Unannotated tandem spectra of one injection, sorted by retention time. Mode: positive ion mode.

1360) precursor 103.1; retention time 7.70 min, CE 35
102.5=100 103.5=33

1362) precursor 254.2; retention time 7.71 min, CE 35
253.7=100

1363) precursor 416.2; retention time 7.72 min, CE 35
253.8=100 254.8=62

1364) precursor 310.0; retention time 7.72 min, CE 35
204.8=23 206.2=16 246.2=84 251.3=100 269.3=37 274.9=20 281.9=33 308.1=86

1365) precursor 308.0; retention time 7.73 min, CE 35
178.8=6 198.9=17 200.9=7 234.8=39 247.2=35 261.9=46 262.7=17 265.9=100 281.2=30 283.9=13 285.3=23 291.8=20 303.1=86

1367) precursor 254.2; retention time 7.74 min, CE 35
253.8=100

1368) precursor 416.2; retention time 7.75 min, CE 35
253.8=1 254.8=1 415.9=100

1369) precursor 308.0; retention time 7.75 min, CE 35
234.8=42 244.8=10 249.9=4 272.0=28 280.0=23 280.7=19 282.8=13 289.8=100 290.7=74 300.0=40 306.2=20

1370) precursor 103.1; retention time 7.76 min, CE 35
102.5=100 103.6=26

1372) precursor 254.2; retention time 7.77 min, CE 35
253.8=100

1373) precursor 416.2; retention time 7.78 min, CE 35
253.8=100

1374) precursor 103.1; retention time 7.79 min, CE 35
102.5=100 103.6=23

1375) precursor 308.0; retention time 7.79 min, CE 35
170.8=7 262.8=34 265.2=58 272.3=29 273.0=24 303.1=100

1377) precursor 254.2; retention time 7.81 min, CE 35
253.7=100

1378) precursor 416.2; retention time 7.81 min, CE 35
253.8=100

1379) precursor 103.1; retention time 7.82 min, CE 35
102.6=100 103.5=30

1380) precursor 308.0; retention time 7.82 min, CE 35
209.0=1 243.7=1 248.9=1 266.8=1 286.8=1 291.2=1 292.9=1 307.6=100

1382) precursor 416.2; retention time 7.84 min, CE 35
253.8=1 254.8=1 415.8=100

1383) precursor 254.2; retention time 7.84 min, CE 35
253.7=100

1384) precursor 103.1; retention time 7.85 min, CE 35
60.0=1 103.5=100

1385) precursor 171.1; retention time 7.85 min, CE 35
125.1=11 152.8=100

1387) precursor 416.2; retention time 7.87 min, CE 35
253.8=100 254.9=75

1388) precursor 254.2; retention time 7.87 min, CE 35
253.7=100

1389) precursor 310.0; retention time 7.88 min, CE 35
130.8=3 233.7=3 246.9=3 251.9=7 267.7=1 281.9=4 282.9=2 289.1=14 290.2=4 291.7=100 292.7=34 307.8=2

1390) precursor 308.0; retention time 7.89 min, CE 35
126.9=11 128.9=52 244.2=57 245.0=20 248.8=21 272.3=49 272.9=100

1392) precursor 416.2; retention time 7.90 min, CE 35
253.8=100

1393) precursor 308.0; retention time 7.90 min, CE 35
193.0=100 244.8=41 263.0=21 267.9=29 272.3=67 272.9=53 284.1=16 287.9=28

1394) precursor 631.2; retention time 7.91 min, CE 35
468.6=100

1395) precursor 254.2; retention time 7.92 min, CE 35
253.8=100

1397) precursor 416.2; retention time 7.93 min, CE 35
253.8=100 254.9=71

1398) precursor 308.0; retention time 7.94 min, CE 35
234.0=7 234.8=27 243.8=8 262.8=33 265.3=8 272.0=97 289.3=98 290.3=100 290.9=89

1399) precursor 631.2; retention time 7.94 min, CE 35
468.6=100 613.6=2 630.8=7

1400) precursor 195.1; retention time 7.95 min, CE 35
194.6=100

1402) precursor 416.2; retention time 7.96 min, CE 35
253.8=100 254.9=61

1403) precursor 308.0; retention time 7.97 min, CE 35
137.0=2 235.2=4 247.7=5 262.7=8 289.0=14 289.7=49 290.7=100

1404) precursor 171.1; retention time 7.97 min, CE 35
142.8=100

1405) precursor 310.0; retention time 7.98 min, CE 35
174.0=44 250.9=28 251.8=68 267.7=38 274.7=76 278.9=80 283.7=100

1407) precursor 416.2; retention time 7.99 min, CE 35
253.8=100 254.8=68

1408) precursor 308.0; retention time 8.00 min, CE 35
265.8=8 282.0=10 288.8=17 289.8=100

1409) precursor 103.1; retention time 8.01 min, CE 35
102.5=100 103.5=25

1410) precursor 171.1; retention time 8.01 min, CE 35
153.0=100

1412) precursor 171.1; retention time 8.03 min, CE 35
128.9=100

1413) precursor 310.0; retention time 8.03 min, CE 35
251.7=8 253.0=15 267.7=9 281.7=35 289.7=11 291.8=100 292.7=86 293.7=4

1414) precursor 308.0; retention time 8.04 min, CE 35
184.8=60 204.8=27 234.8=39 248.9=49 298.3=46 303.3=100

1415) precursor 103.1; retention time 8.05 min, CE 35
102.5=100 103.4=36

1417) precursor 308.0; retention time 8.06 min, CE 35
100.9=1 132.2=1 195.0=1 262.8=1 266.8=1 271.9=1 272.8=1 287.7=1 289.7=1 290.8=1 307.6=100

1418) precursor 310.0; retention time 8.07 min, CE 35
132.8=21 170.8=8 242.0=14 245.8=16 251.0=19 252.8=45 265.8=26 274.9=20 280.9=12 283.3=8 291.2=31 292.0=100 292.8=72 307.0=17

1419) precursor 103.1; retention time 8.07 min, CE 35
102.5=100 103.6=29

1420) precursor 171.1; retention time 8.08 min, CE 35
147.9=100

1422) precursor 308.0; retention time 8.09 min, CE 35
236.2=21 247.8=12 248.8=16 249.7=4 266.0=6 266.7=72 271.9=19 279.7=7 289.7=100 291.3=3 298.1=53

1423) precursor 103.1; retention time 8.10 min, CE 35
102.5=100

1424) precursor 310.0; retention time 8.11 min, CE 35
147.8=10 235.0=7 251.8=9 274.3=4 289.7=20 291.8=70 292.8=100

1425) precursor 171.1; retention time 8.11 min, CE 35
170.7=100 171.6=2

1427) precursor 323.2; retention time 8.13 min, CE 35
322.7=100

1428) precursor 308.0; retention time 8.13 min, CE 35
138.8=7 225.8=17 233.9=27 234.9=22 248.3=20 262.8=100 272.7=37 281.2=16 287.0=38 288.8=9

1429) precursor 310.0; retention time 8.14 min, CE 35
189.9=4 211.3=7 232.0=10 246.8=5 251.9=26 264.1=68 264.9=75 292.7=100 300.2=41

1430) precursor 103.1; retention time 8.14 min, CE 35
102.5=100 103.6=31

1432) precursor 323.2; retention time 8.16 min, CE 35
322.7=100

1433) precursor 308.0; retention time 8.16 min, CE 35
154.8=70 176.2=60 244.3=14 250.1=16 254.7=19 262.8=98 263.8=32 265.3=36 268.8=26 272.8=100 305.8=26

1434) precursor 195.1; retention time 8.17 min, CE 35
180.8=100

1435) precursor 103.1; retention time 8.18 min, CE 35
102.5=100 103.5=19

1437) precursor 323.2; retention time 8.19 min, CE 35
304.7=100

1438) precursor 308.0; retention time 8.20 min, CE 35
234.8=25 247.9=14 248.8=4 249.8=20 258.3=5 262.3=24 266.7=48 273.0=23 277.7=9 289.2=96 289.8=100 292.0=29 292.8=17 295.7=34 299.3=5 301.8=17

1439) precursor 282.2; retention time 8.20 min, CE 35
179.7=48 246.8=3 264.5=100 272.9=1

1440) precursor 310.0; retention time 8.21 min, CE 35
155.8=15 184.0=8 201.8=5 233.1=15 249.8=16 250.9=12 263.8=46 279.7=7 281.8=28 289.7=100 292.7=91

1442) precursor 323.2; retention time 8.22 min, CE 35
322.7=100

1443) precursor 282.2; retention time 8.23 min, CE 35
179.6=53 246.8=2 264.5=100

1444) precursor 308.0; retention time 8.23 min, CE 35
168.9=23 171.9=49 244.3=12 248.8=22 262.2=19 263.0=13 272.0=32 279.7=39 301.8=100

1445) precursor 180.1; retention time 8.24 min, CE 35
161.8=100 169.8=31

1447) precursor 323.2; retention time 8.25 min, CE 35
322.7=100

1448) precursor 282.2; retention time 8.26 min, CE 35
179.7=60 264.5=100 276.1=2

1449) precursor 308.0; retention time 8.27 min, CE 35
131.0=3 218.7=10 247.7=12 261.8=8 262.8=20 266.8=13 271.7=7 279.9=15 289.8=100 291.2=1 297.9=21 301.8=8

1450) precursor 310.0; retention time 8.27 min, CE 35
172.1=1 188.9=1 195.8=1 214.1=1 263.9=1 264.8=1 267.2=1 289.7=1 291.7=1 309.6=100

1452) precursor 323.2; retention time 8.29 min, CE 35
322.7=100

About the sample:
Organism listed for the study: Solanum lycopersicum
Instrument: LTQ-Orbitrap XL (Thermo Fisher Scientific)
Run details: organism: Solanum lycopersicum; dev stage: stage 1 fruit; cultivar: Micro-Tom
Title: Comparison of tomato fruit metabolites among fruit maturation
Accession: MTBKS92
